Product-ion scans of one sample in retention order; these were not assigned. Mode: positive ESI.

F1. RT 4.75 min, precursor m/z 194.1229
++++ (>70%):
135.043
+++ (30-70%):
107.048
++ (10-30%):
136.051
+ (<10%):
77.039	84.960	94.066	106.073	108.052	150.939	188.929

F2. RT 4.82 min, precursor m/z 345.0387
++++ (>70%):
299.032
+++ (30-70%):
241.042	258.005	284.010	300.033	345.036
++ (10-30%):
180.035	259.006	276.908	301.035

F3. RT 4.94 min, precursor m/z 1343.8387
++++ (>70%):
839.563
+++ (30-70%):
431.276	840.567
++ (10-30%):
841.570
+ (<10%):
432.280	449.287	842.579

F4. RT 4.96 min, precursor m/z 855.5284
++++ (>70%):
855.528
+++ (30-70%):
465.250	466.257
++ (10-30%):
431.275	447.245
+ (<10%):
411.236	426.936	448.242	483.254	652.400

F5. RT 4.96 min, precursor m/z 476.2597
++++ (>70%):
355.263
+++ (30-70%):
447.248	465.251	466.257
++ (10-30%):
356.268	429.235	431.281	432.284	448.238	449.255

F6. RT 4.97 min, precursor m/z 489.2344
++++ (>70%):
447.241	465.251
+++ (30-70%):
80.948	431.274
++ (10-30%):
355.259	412.220	432.277	433.238	453.254	456.250

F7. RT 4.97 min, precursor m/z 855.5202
++++ (>70%):
855.527
+++ (30-70%):
447.244	465.254	466.257
++ (10-30%):
448.250
+ (<10%):
449.248	467.286	579.195	623.035	701.188

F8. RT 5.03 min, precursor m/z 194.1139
++++ (>70%):
107.050	135.043
++ (10-30%):
92.901	115.007	136.931	141.958	151.957
+ (<10%):
91.057	108.053	170.916

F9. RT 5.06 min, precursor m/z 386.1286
++++ (>70%):
229.107
+++ (30-70%):
230.115	231.125	386.131
++ (10-30%):
121.032	190.096	232.125	295.370	304.905	320.149

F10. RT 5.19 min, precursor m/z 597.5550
++++ (>70%):
310.271
+++ (30-70%):
311.272
++ (10-30%):
545.242
+ (<10%):
165.057	207.109	227.177	288.298	313.141	449.253	480.013

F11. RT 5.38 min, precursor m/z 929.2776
++++ (>70%):
308.256
++ (10-30%):
309.261	644.016
+ (<10%):
280.251	310.266	317.210	425.289	518.966	611.382	810.865

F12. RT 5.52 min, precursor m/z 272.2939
++++ (>70%):
270.315
+++ (30-70%):
254.283
++ (10-30%):
186.223
+ (<10%):
85.101	102.127	167.003	184.204	187.223	254.252	255.289

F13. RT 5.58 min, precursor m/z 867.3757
++++ (>70%):
453.166
+++ (30-70%):
454.178
++ (10-30%):
120.083	455.161	736.744
+ (<10%):
158.961	378.183	464.917	482.908	615.938

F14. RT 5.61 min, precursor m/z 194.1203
++++ (>70%):
107.048	135.043
++ (10-30%):
86.977	101.928	107.929	108.053	118.956	136.048	136.956	178.920

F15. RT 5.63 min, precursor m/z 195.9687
++++ (>70%):
135.045
+++ (30-70%):
107.049
++ (10-30%):
136.046	154.941
+ (<10%):
96.016	119.004	149.113	167.077	179.913	187.924

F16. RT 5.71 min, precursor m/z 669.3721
++++ (>70%):
669.369
++ (10-30%):
123.079	176.044	220.933	265.010	337.151	433.809	447.045	526.116	597.311

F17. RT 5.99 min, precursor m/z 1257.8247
++++ (>70%):
473.241
+++ (30-70%):
475.240
++ (10-30%):
474.245
+ (<10%):
476.237	829.556	865.531	866.527	867.538

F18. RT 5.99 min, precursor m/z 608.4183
++++ (>70%):
357.280
++ (10-30%):
358.282	449.254	450.262	467.268
+ (<10%):
135.117	221.155	359.292	431.246	432.252

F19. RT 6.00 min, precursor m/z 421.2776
++++ (>70%):
357.278
+++ (30-70%):
252.269	358.289	411.202
++ (10-30%):
119.090	163.146	249.181	270.284	282.697	359.285

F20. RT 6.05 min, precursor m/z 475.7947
++++ (>70%):
104.109	415.285	437.264	449.261
+++ (30-70%):
80.948	240.099	280.154	337.199	413.238	431.235

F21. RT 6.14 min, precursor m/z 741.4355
++++ (>70%):
741.430
++ (10-30%):
104.107	243.976	477.107	651.359	669.361
+ (<10%):
462.247	483.447	518.326	595.150

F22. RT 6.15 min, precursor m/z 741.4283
++++ (>70%):
741.434
++ (10-30%):
86.096	116.962	146.982	240.037	247.931	446.247	566.117	577.070	692.884

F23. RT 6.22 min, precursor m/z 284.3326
++++ (>70%):
284.328
++ (10-30%):
186.222	256.266
+ (<10%):
81.074	110.072	120.960	145.105	184.004	241.886	254.286

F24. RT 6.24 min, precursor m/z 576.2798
++++ (>70%):
104.107	459.246
+++ (30-70%):
460.251	518.320
++ (10-30%):
86.095	200.949	313.271	478.254	573.481	574.471

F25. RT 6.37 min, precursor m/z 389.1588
++++ (>70%):
247.046
+++ (30-70%):
211.024	229.033	287.056	323.077
++ (10-30%):
91.055	230.033	305.083	306.075	324.075

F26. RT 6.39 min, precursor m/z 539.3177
++++ (>70%):
539.321
+ (<10%):
87.061	200.947	224.893	355.138	366.196	422.784	428.747	431.309	437.269

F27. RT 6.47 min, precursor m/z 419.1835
++++ (>70%):
419.181
++ (10-30%):
86.097	323.237
+ (<10%):
98.010	135.016	184.082	265.255	321.156	363.224	394.297

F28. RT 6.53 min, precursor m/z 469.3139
++++ (>70%):
469.313
++ (10-30%):
184.072	397.250	398.261
+ (<10%):
97.083	104.966	151.150	164.146	201.925	235.988

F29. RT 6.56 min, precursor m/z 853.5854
++++ (>70%):
853.583
+++ (30-70%):
184.073	670.606
++ (10-30%):
185.076	186.079	204.084	671.617	794.601
+ (<10%):
146.986	420.762

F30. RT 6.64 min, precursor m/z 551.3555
++++ (>70%):
551.354
++ (10-30%):
104.108
+ (<10%):
191.108	237.043	280.891	300.165	345.231	346.238	385.023	549.443

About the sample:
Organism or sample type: Bacteroides salyersiae
MS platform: maXis
Medium: fecal culture medium with bile salts
Time: 72 h anaerobic incubation
Strain: Bacteroides salyersiae CL02T12C01
Material: bacterial culture
Extract: methanol
Method: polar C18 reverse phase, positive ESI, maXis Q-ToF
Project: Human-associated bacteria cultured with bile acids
